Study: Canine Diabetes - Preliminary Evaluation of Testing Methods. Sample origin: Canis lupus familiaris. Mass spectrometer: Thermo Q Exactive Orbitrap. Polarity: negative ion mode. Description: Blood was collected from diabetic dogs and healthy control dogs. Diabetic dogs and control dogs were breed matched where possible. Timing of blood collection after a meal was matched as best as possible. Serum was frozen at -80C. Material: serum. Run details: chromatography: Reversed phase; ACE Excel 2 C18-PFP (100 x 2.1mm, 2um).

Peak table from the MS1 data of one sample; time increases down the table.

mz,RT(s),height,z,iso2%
509.1658,57,8.6e4,1,-
452.0660,57,8.6e4,-,-
447.1752,57,8.4e4,-,-
613.1704,57,7.0e4,1,-
258.0644,57,5.9e5,1,6
274.0906,57,2.3e5,1,-
367.2082,57,1.5e5,1,-
662.2996,57,1.3e5,1,-
572.3034,57,1.2e5,1,-
518.2850,57,9.7e4,1,36
336.0612,57,7.4e4,-,-
142.9986,57,2.2e5,-,-
263.0041,57,1.4e5,-,-
528.3133,57,1.3e5,1,-
175.0246,57,1.1e5,-,-
362.0703,57,2.4e5,-,-
293.0515,57,1.6e5,-,-
264.0617,57,1.0e5,-,-
468.0305,57,9.8e4,1,-
219.0144,57,7.6e4,-,-
281.0148,57,5.9e5,1,-
226.9963,57,5.3e5,1,-
368.0833,57,1.8e5,-,-
327.1230,57,1.0e5,-,-
417.1175,57,7.3e4,-,-
155.0462,58,5.0e5,1,-
334.1982,58,2.2e5,1,-
280.1399,58,2.1e5,1,-
99.0085,58,1.8e5,-,-
311.0619,58,1.7e5,1,-
161.0090,58,1.3e5,-,-
194.0490,58,2.1e5,-,-
247.0628,58,1.1e5,-,-
125.0357,58,9.9e4,-,-
151.0071,58,7.7e4,-,-
111.0087,58,6.9e4,-,-
277.9951,58,8.4e4,-,-
211.0665,58,7.8e4,-,-
241.0805,58,3.1e5,1,-
217.0463,58,2.2e5,1,-
263.0882,58,1.2e5,-,-
285.0702,58,1.4e5,-,-
102.0194,59,6.0e5,1,-
307.0532,59,2.9e5,-,-
188.0022,59,2.7e5,-,-
231.0515,59,1.4e5,-,-
231.0121,59,1.3e5,-,-
89.0752,59,1.2e5,-,-
278.0627,59,3.2e5,1,-
253.0342,59,1.9e5,-,-
98.9488,59,1.1e5,-,-
188.0675,59,4.0e5,1,-
88.8990,59,9.2e4,-,-
196.0284,59,4.1e5,1,5
145.0618,59,2.7e5,1,-
176.9935,59,8.9e4,-,-
187.0223,60,1.9e5,-,-
280.1036,60,1.8e5,1,-
370.0987,60,8.8e4,-,-
88.9014,60,8.0e4,-,-
183.0045,60,7.5e4,-,-
291.0216,61,1.7e5,-,-
201.0264,61,2.2e5,-,-
158.0206,61,1.7e5,-,-
135.9709,61,6.8e4,-,-
118.0509,61,1.9e5,-,-
115.0148,61,1.7e5,-,-
210.0883,61,8.3e4,-,-
180.8996,61,8.1e4,-,-
259.0935,61,7.8e4,-,-
256.9906,61,2.8e5,1,11
174.0406,61,7.6e4,-,-
197.8079,62,4.2e5,-,-
195.8109,62,3.6e5,-,-
199.8049,62,1.8e5,-,-
190.0721,62,9.8e4,-,-
112.0405,62,8.6e4,-,-
394.0737,62,7.3e4,-,-
255.8220,62,1.0e5,-,-
239.0771,62,7.9e4,-,-
298.9168,63,1.8e5,1,-
198.9363,63,1.3e5,-,-
126.0197,63,3.2e5,1,-
234.0255,63,9.6e4,-,-
264.9655,63,8.6e4,-,-
227.1147,63,6.9e4,-,-
146.9386,63,1.8e5,-,-
244.9914,63,1.2e5,-,-
257.8191,63,1.1e5,-,-
115.0036,64,2.8e5,1,-
190.9284,64,2.7e5,-,-
164.9474,64,1.8e5,-,-
163.0248,64,3.3e5,1,-
304.0784,64,7.3e4,-,-
152.9959,65,1.4e5,-,-
241.0443,65,7.2e4,-,-
293.0811,65,1.7e5,1,-
222.0077,65,1.3e5,-,-
139.0513,65,9.9e4,-,-
285.0338,65,6.9e4,1,-
236.9684,65,7.6e4,-,-
196.0726,66,3.3e5,1,-
247.0933,66,2.0e5,1,-
225.0437,66,3.4e5,1,-
263.0519,66,1.9e5,1,-
240.9276,66,9.3e4,-,-
215.0151,66,5.0e5,1,35
191.0197,66,2.8e5,-,-
146.9611,66,2.1e5,-,-
158.8467,66,1.1e5,-,-
251.9731,66,9.2e4,-,-
164.8360,66,4.3e5,-,-
175.0247,66,3.0e5,1,-
114.0196,66,2.6e5,-,-
131.0350,66,2.4e5,-,-
89.0096,66,2.1e5,-,-
170.8708,66,1.0e5,-,-
88.8989,66,7.2e4,-,-
82.9538,66,7.1e4,-,-
132.9950,67,2.4e5,-,-
246.0293,67,2.2e5,-,-
204.9795,67,1.5e5,-,-
100.9879,67,1.4e5,-,-
97.0039,67,1.2e5,-,-
96.0088,67,9.3e4,-,-
160.0615,67,2.2e5,-,-
259.9863,67,7.4e4,-,-
190.0356,67,9.1e4,-,-
262.0016,67,3.2e5,-,-
148.9545,67,2.5e5,-,-
180.9733,67,2.1e5,-,-
84.9903,67,1.7e5,-,-
242.9433,67,1.5e5,-,-
184.0590,67,8.1e4,-,-
163.0611,67,1.2e5,-,-
210.9721,67,8.1e4,-,-
250.9864,67,7.5e4,-,-
193.0174,68,2.5e5,-,-
248.9602,68,1.5e5,1,-
233.0276,68,1.2e5,-,-
270.0096,68,7.9e4,-,-
187.0223,68,2.0e5,-,-
231.0121,68,1.2e5,-,-
226.9782,68,1.2e5,-,-
89.0752,68,7.2e4,-,-
226.9179,68,9.2e4,-,-
176.9935,68,8.1e4,-,-
218.9458,68,3.8e5,1,-
248.9926,68,8.0e4,-,-
103.0035,69,2.9e5,-,-
145.0618,69,1.9e5,-,-
115.0400,69,1.4e5,-,-
270.9073,69,7.4e4,-,-
130.0509,69,4.3e5,1,-
89.0107,69,1.7e5,-,-
215.1035,69,1.3e5,-,-
198.0383,69,8.2e4,-,-
255.9235,69,6.8e4,-,-
203.0672,70,1.7e5,-,-
169.0618,70,3.6e5,1,-
155.0098,70,2.7e5,1,-
286.9698,70,7.1e4,-,-
111.0199,70,1.1e5,-,-
208.9535,70,1.1e5,-,-
235.0390,70,4.6e5,1,-
228.0488,70,1.1e5,-,-
146.0458,71,2.3e5,-,-
161.0091,71,1.8e5,-,-
158.0457,71,1.3e5,-,-
74.0241,71,1.3e5,-,-
174.0882,71,1.2e5,-,-
92.0066,71,2.2e5,-,-
217.0828,71,1.0e5,-,-
278.1243,71,1.7e5,-,-
100.9877,71,1.7e5,-,-
224.9991,71,1.3e5,-,-
93.0076,71,1.2e5,-,-
188.0928,71,7.2e4,-,-
189.0463,71,6.9e4,-,-
309.0757,71,6.8e4,-,-
330.9957,71,1.6e5,-,-
88.9369,71,1.3e5,-,-
270.9437,71,1.2e5,-,-
264.0117,71,9.5e4,-,-
208.9831,71,9.3e4,-,-
178.9203,72,9.1e4,-,-
313.0515,72,7.1e4,-,-
202.9779,72,1.0e5,-,-
202.0049,72,1.1e5,-,-
251.0772,72,7.8e4,-,-
240.9106,72,7.3e4,-,-
375.0219,72,9.5e4,-,-
148.9799,73,2.4e5,-,-
258.0957,73,1.6e5,-,-
278.9805,73,1.4e5,-,-
313.0037,73,9.0e4,-,-
203.1037,73,8.5e4,-,-
96.9691,73,5.7e5,-,-
129.0168,73,5.2e5,-,-
224.0233,73,5.0e5,1,-
262.9719,73,3.8e5,1,45
203.0140,73,2.6e5,-,-
178.9940,73,2.3e5,-,-
306.9616,73,2.3e5,-,-
244.9910,73,2.0e5,-,-
115.0206,73,1.7e5,-,-
220.9756,73,1.5e5,-,-
115.0035,73,1.0e5,-,-
168.0414,73,7.7e4,-,-
90.9920,73,5.7e5,-,-
307.0345,73,4.2e5,-,-
232.9748,73,4.0e5,-,-
117.0193,73,3.9e5,-,-
253.0937,73,2.3e5,-,-
306.9981,73,2.3e5,-,-
188.9490,73,2.2e5,-,-
231.0315,73,7.2e4,-,-
179.0561,73,6.2e5,-,-
149.0090,73,5.8e5,-,-
221.0777,73,4.3e5,-,-
88.0402,73,3.6e5,-,-
177.0403,73,3.6e5,-,-
232.9389,73,2.3e5,-,-
125.0011,73,2.3e5,-,-
71.0132,73,2.3e5,-,-
128.0354,73,1.7e5,-,-
221.0121,73,1.6e5,-,-
103.0146,73,1.5e5,-,-
269.0877,73,1.4e5,-,-
243.0597,73,1.2e5,-,-
167.0227,73,1.2e5,-,-
323.0068,73,9.2e4,-,-
148.0251,73,8.9e4,-,-
303.1307,73,8.5e4,-,-
177.0041,73,7.7e4,-,-
172.9767,73,7.0e4,-,-
208.9736,73,4.5e5,-,-
309.0760,73,2.6e5,-,-
148.0074,73,2.6e5,-,-
188.0928,73,2.5e5,-,-
119.0350,73,2.4e5,-,-
210.0882,73,2.1e5,-,-
188.0561,73,1.7e5,-,-
269.0253,73,1.6e5,-,-
126.9979,73,9.5e4,-,-
314.1015,73,8.9e4,-,-
217.0828,74,5.5e5,1,-
116.0716,74,3.0e5,-,-
368.1196,74,2.5e5,1,-
163.0612,74,1.4e5,-,-
268.9776,74,8.2e4,-,-
92.0316,74,7.1e4,-,-
234.1344,74,2.0e5,-,-
147.0298,74,1.2e5,-,-
307.0782,74,8.0e4,-,-
324.0933,74,2.8e5,1,-
145.0142,74,2.3e5,-,-
198.0214,74,6.9e4,-,-
240.9105,75,7.2e4,-,-
218.9821,75,5.0e5,1,-
169.0617,75,1.1e5,-,-
247.0568,75,2.7e5,1,-
202.1197,76,1.9e5,1,-
165.0226,76,1.3e5,-,-
89.0752,76,9.2e4,-,-
88.8992,76,9.5e4,-,-
277.0675,77,3.8e5,1,-
299.0495,77,1.4e5,-,-
133.0506,77,1.1e5,-,-
88.0037,77,3.2e5,-,-
146.9385,77,1.9e5,-,-
199.8050,77,1.4e5,-,-
166.9243,77,8.1e4,-,-
217.1192,78,1.5e5,1,-
197.8079,78,3.0e5,-,-
195.8108,78,2.4e5,-,-
222.9355,78,1.4e5,-,-
255.8220,78,1.1e5,-,-
192.0335,78,2.8e5,-,-
257.8190,78,1.1e5,-,-
246.0416,79,8.4e4,-,-
146.0458,79,3.3e5,1,-
190.9284,80,2.7e5,-,-
351.0566,80,1.7e5,1,-
180.0336,80,1.2e5,-,-
145.0254,80,9.7e4,-,-
291.0833,81,3.8e5,1,-
335.0731,81,1.5e5,1,-
144.0302,81,4.1e5,-,-
245.0776,81,2.8e5,1,-
111.0199,82,2.3e5,-,-
222.9468,82,7.9e4,-,-
100.9878,82,1.4e5,-,-
281.0544,82,1.6e5,1,-
88.9652,82,2.1e5,-,-
133.0506,83,3.9e5,1,-
100.9878,83,1.4e5,-,-
149.0471,83,9.9e4,-,-
216.0309,83,3.2e5,1,-
278.0013,83,1.5e5,1,-
150.0394,83,7.8e4,-,-
88.8994,83,7.6e4,-,-
164.0387,84,1.7e5,-,-
89.0111,84,1.6e5,-,-
153.0304,85,1.0e5,-,-
311.0496,85,1.7e5,1,-
355.0393,85,1.0e5,-,-
131.0461,85,8.6e4,-,-
341.0285,85,1.7e5,-,-
240.9277,86,9.3e4,-,-
255.8220,86,1.2e5,-,-
89.0750,87,9.6e4,-,-
132.0666,87,7.8e4,-,-
197.8078,87,2.3e5,-,-
195.8109,87,1.8e5,-,-
204.0875,87,1.7e5,1,-
257.8190,87,1.2e5,-,-
298.9167,87,2.5e5,-,-
199.8050,87,1.0e5,-,-
334.9209,87,8.7e4,-,-
418.9028,88,1.6e5,1,-
320.9144,88,7.6e4,-,-
208.9169,88,7.3e4,-,-
89.0097,88,2.2e5,-,-
104.9536,88,8.4e4,-,-
204.9795,90,1.4e5,-,-
214.9502,90,7.3e4,-,-
164.9272,91,2.3e5,-,-
135.0122,91,9.0e4,-,-
180.9733,92,2.1e5,-,-
178.9774,92,8.3e4,-,-
335.0834,92,2.1e5,1,-
360.0681,92,1.0e5,1,-
84.0087,92,8.1e4,-,-
158.9785,92,7.0e4,-,-
300.0835,93,4.1e5,-,-
340.0758,93,3.2e5,1,-
430.0712,93,2.8e5,-,-
581.1612,93,2.4e5,1,37
545.1847,93,2.2e5,1,10
373.0995,93,1.2e5,-,-
302.0727,93,1.0e5,-,-
140.0463,93,8.2e4,-,-
398.0518,93,8.0e4,-,-
191.0198,93,7.1e4,-,-
329.0627,93,7.0e4,1,-
242.9434,93,1.6e5,-,-
256.0936,93,1.2e5,-,-
399.0340,93,1.2e5,1,-
376.0526,93,1.0e5,-,-
574.1613,93,8.2e4,1,-
406.0732,93,8.1e4,-,-
374.0835,93,7.7e4,-,-
659.1785,93,7.2e4,1,-
408.0633,93,7.1e4,-,-
334.0891,93,4.0e5,-,-
316.0786,93,2.9e5,-,-
416.0616,93,2.7e5,1,-
270.0733,93,1.1e5,-,-
302.0994,93,9.9e4,-,-
637.1958,93,7.6e4,1,-
301.0677,93,6.0e5,-,-
390.0788,93,3.9e5,-,-
408.0889,93,3.8e5,1,-
346.0565,93,2.5e5,-,-
347.0729,93,2.0e5,-,-
573.1799,93,1.3e5,-,-
372.0137,93,6.8e4,-,-
440.1420,93,1.2e5,-,-
347.0924,93,1.1e5,-,-
372.0513,93,1.1e5,1,-
412.1476,93,8.6e4,-,-
139.0512,94,5.4e5,1,-
406.1466,94,1.1e5,1,-
121.0407,94,9.4e4,-,-
123.0564,95,2.8e5,1,-
288.0836,95,2.5e5,1,-
242.0781,95,2.5e5,1,-
167.0461,95,1.9e5,1,-
100.9878,95,1.8e5,-,-
88.9662,95,2.0e5,-,-
202.0831,95,7.2e4,-,-
144.0778,96,6.9e4,-,-
164.8360,96,1.5e5,-,-
208.0284,96,7.4e4,-,-
160.8420,97,5.0e5,-,-
162.8390,97,4.5e5,-,-
173.9865,97,1.1e5,-,-
129.0194,97,6.0e5,1,-
255.8220,98,1.2e5,-,-
195.8108,99,2.3e5,-,-
88.9652,99,2.3e5,-,-
100.9878,99,1.2e5,-,-
320.9145,101,1.2e5,-,-
115.0036,101,8.2e4,-,-
214.9502,102,1.5e5,-,-
222.9354,102,1.8e5,-,-
89.0763,102,7.8e4,-,-
197.8078,103,2.9e5,-,-
226.9179,103,2.5e5,-,-
